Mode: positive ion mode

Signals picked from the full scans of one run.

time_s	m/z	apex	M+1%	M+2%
1047	583.598	2.4e1	-	-
1047	496.493	2.3e1	-	-
1047	598.639	1.6e1	-	-
1047	567.579	3.8e1	-	-
1047	658.621	3.4e1	-	-
1047	526.533	3.4e1	-	-
1047	633.610	3.0e1	-	-
1047	686.664	2.8e1	-	-
1047	537.915	2.6e1	-	-
1047	663.671	2.5e1	-	-
1048	562.530	4.3e1	-	-
1048	809.868	1.9e1	-	-
1048	644.615	4.4e1	-	-
1048	579.570	3.6e1	-	-
1048	635.629	3.2e1	-	-
1048	520.487	3.0e1	50	-
1048	598.526	2.0e1	-	-
1048	197.978	1.6e1	-	-
1048	766.736	1.0e1	-	-
1048	780.853	9.1e0	-	-
1049	714.684	2.2e1	-	-
1049	419.323	2.2e1	-	-
1049	170.098	1.3e1	-	-
1049	977.764	1.3e1	-	-
1049	663.654	3.1e1	-	-
1049	649.661	2.4e1	-	-
1049	558.511	2.1e1	-	-
1049	575.417	1.9e1	-	-
1049	257.140	1.6e1	-	-
1049	514.546	1.5e1	-	-
1049	679.696	1.4e1	-	-
1049	501.855	1.3e1	-	-
1049	259.153	1.3e1	-	-
1049	490.437	1.2e1	-	-
1050	652.666	4.6e1	-	-
1050	616.584	4.5e1	-	-
1050	569.581	3.7e1	-	-
1050	640.592	2.7e1	-	-
1050	649.641	2.4e1	-	-
1050	443.326	2.3e1	-	-
1050	506.466	2.1e1	-	-
1050	457.317	1.9e1	-	-
1050	456.450	1.2e1	-	-
1050	560.520	3.3e1	-	-
1050	182.190	3.1e1	-	-
1050	656.609	2.9e1	-	-
1050	691.689	2.8e1	-	-
1050	539.536	2.5e1	-	-
1050	523.501	2.2e1	-	-
1050	732.733	1.7e1	-	-
1050	304.303	1.4e1	-	-
1050	124.091	1.3e1	-	-
1050	499.512	9.4e0	-	-
1051	554.563	4.7e1	-	-
1051	588.553	4.7e1	-	-
1051	540.553	4.6e1	-	-
1051	574.536	3.8e1	-	-
1051	581.585	3.7e1	-	-
1051	522.502	3.3e1	-	-
1051	639.648	3.0e1	-	-
1051	512.519	2.9e1	-	-
1051	600.554	2.6e1	-	-
1051	508.479	2.2e1	-	-
1051	731.747	1.2e1	-	-
1051	511.508	1.1e1	-	-
1051	812.826	1.1e1	-	-
1051	563.530	2.6e1	-	-
1051	647.637	2.4e1	-	-
1051	659.645	2.1e1	-	-
1051	527.542	1.5e1	-	-
1051	665.680	1.5e1	-	-
1051	701.701	1.5e1	-	-
1051	427.305	1.4e1	-	-
1052	676.681	4.7e1	-	-
1052	624.649	4.6e1	56	-
1052	566.891	3.6e1	-	-
1052	661.650	3.1e1	-	-
1052	605.581	3.1e1	-	-
1052	598.625	2.7e1	-	-
1052	542.561	2.0e1	-	-
1052	480.448	1.8e1	-	-
1052	870.767	1.4e1	-	-
1052	559.384	1.2e1	-	-
1052	536.518	4.8e1	-	-
1052	595.599	3.5e1	-	-
1052	666.675	3.0e1	-	-
1052	512.526	2.5e1	-	-
1052	518.473	1.8e1	-	-
1052	722.924	1.7e1	-	-
1052	689.682	1.6e1	-	-
1052	726.698	1.5e1	-	-
1052	724.661	1.0e1	-	-
1052	481.457	9.1e0	-	-
1053	562.538	4.2e1	-	-
1053	658.635	3.9e1	-	-
1053	413.262	3.1e1	-	-
1053	581.578	2.8e1	-	-
1053	619.598	2.6e1	-	-
1053	217.108	2.0e1	-	-
1053	617.583	1.9e1	-	-
1053	365.891	1.3e1	-	-
1053	147.934	1.2e1	-	-
1053	573.515	1.2e1	-	-
1053	583.605	2.6e1	-	-
1053	494.473	2.3e1	-	-
1053	532.482	1.9e1	-	-
1053	492.454	1.7e1	-	-
1053	796.788	1.1e1	-	-
1054	630.602	5.0e1	47	-
1054	273.171	4.3e1	-	-
1054	526.539	3.9e1	-	-
1054	229.141	3.9e1	-	-
1054	555.452	1.3e1	-	-
1054	441.302	4.9e1	-	-
1054	182.193	3.9e1	-	-
1054	623.627	3.5e1	-	-
1054	628.578	2.4e1	-	-
1054	539.526	2.1e1	-	-
1054	598.517	1.7e1	-	-
1055	471.327	2.2e1	-	-
1055	583.589	2.2e1	-	-
1055	602.566	3.4e1	-	-
1055	512.514	2.3e1	-	-
1055	659.634	1.9e1	-	-
1055	665.669	1.4e1	-	-
1056	186.148	3.3e1	-	-
1056	597.630	2.5e1	-	-
1056	521.492	2.0e1	-	-
1056	197.974	1.8e1	-	-
1056	684.646	1.7e1	-	-
1056	663.469	1.5e1	-	-
1056	462.846	1.5e1	-	-
1056	129.989	4.9e1	-	-
1056	102.128	3.7e1	-	-
1056	530.843	3.6e1	-	-
1056	688.675	3.1e1	-	-
1056	651.663	2.6e1	-	-
1056	443.333	2.3e1	-	-
1057	105.956	4.8e1	-	-
1057	413.269	3.9e1	-	-
1057	638.658	3.8e1	-	-
1057	468.108	3.3e1	-	-
1057	672.648	2.8e1	-	-
1057	577.556	2.2e1	-	-
1057	584.604	2.0e1	-	-
1057	1385.729	1.9e1	-	-
1057	229.144	3.5e1	-	-
1057	622.437	3.2e1	-	-
1057	773.818	2.9e1	-	-
1057	909.799	2.3e1	-	-
1057	705.833	2.2e1	-	-
1057	977.768	2.2e1	-	-
1057	633.619	2.0e1	-	-
1057	576.915	1.4e1	-	-
1058	666.808	4.5e1	-	-
1058	326.874	2.8e1	-	-
1058	581.592	2.6e1	-	-
1058	217.100	1.8e1	-	-
1058	510.512	2.5e1	-	-
1058	642.594	2.3e1	-	-
1058	796.758	2.2e1	-	-
1058	524.833	1.6e1	-	-
1059	229.140	3.2e1	-	-
1059	1346.708	2.7e1	-	-
1059	939.776	1.7e1	-	-
1059	645.616	1.6e1	-	-
1059	650.651	4.7e1	-	-
1059	1221.763	3.8e1	-	-
1059	1278.719	3.0e1	-	-
1059	611.616	2.3e1	-	-
1059	703.871	2.3e1	-	-
1059	975.800	1.8e1	-	-
1059	592.820	1.6e1	-	-
1059	559.505	1.1e1	-	-
1060	1021.655	4.8e1	-	-
1060	551.525	2.7e1	-	-
1060	603.565	1.7e1	-	-
1060	1383.788	1.5e1	-	-
1060	1415.687	1.4e1	-	-
1060	609.466	4.1e1	-	-
1060	586.527	2.4e1	-	-
1060	1045.756	2.2e1	-	-
1060	499.910	2.0e1	-	-
1060	1453.687	2.0e1	-	-
1060	1482.694	1.9e1	-	-
1060	536.873	1.6e1	-	-
1061	945.842	5.0e1	-	-
1061	1013.828	4.7e1	-	-
1061	1006.761	4.4e1	-	-
1061	1382.745	3.7e1	-	-
1061	909.785	2.5e1	-	-
1061	600.551	2.3e1	-	-
1061	1242.681	1.7e1	-	-
1061	544.487	1.4e1	-	-
1061	1142.740	4.5e1	-	-
1061	1450.715	3.6e1	-	-
1061	1221.735	3.4e1	121	-
1061	530.833	2.5e1	-	-
1061	1618.645	2.3e1	-	-
1061	668.626	2.0e1	-	-
